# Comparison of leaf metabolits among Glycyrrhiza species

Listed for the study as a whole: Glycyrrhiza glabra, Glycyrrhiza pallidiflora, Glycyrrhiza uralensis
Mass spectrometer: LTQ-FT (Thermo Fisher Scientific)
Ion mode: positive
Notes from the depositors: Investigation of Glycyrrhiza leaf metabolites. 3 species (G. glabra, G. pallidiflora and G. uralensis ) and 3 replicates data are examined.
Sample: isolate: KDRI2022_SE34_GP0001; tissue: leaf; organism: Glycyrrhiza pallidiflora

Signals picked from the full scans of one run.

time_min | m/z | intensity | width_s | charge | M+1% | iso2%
51.82 | 309.998 | 2.1e4 | 40 | - | - | -
51.82 | 810.339 | 2.0e4 | 15 | 2 | 86 | -
51.85 | 405.447 | 2.1e4 | 10 | - | - | -
51.85 | 553.262 | 1.9e4 | 34 | - | - | -
52.08 | 405.196 | 2.8e4 | 60 | - | - | -
52.08 | 405.447 | 2.3e4 | 21 | - | - | -
52.08 | 305.136 | 2.2e4 | 23 | - | - | -
52.11 | 304.634 | 3.2e4 | 36 | 2 | 60 | -
52.11 | 405.458 | 2.0e4 | 42 | - | - | -
52.14 | 397.213 | 4.3e4 | 11 | - | - | -
52.14 | 308.001 | 2.5e4 | 13 | - | - | -
52.26 | 405.458 | 2.0e4 | 46 | - | - | -
52.33 | 308.001 | 2.0e4 | 19 | - | - | -
52.36 | 304.641 | 3.3e4 | 17 | - | - | -
52.78 | 304.641 | 4.2e4 | 31 | 2 | 35 | -
52.78 | 308.001 | 2.1e4 | 16 | - | - | -
52.81 | 397.212 | 3.7e4 | 21 | 1 | 20 | -
52.84 | 304.642 | 3.8e4 | 14 | 2 | 39 | -
52.84 | 405.208 | 2.5e4 | 41 | 2 | 38 | -
52.88 | 405.459 | 2.1e4 | 20 | - | - | -
52.88 | 305.136 | 2.0e4 | 39 | - | - | -
53.14 | 810.918 | 4.7e4 | 12 | 2 | 50 | -
53.71 | 810.417 | 9.8e4 | 12 | 2 | 84 | -
53.71 | 610.285 | 6.5e4 | 12 | - | - | -
53.71 | 810.373 | 2.7e4 | 12 | 2 | 87 | -
53.71 | 810.401 | 2.6e4 | 12 | 2 | 83 | -
54.52 | 810.417 | 4.5e4 | 12 | 2 | 85 | -
55.40 | 810.417 | 7.6e4 | 12 | 2 | 90 | -
55.40 | 609.257 | 3.0e4 | 16 | - | - | -
55.40 | 810.401 | 2.2e4 | 16 | 2 | 90 | -
55.40 | 810.373 | 2.1e4 | 12 | 2 | 88 | -
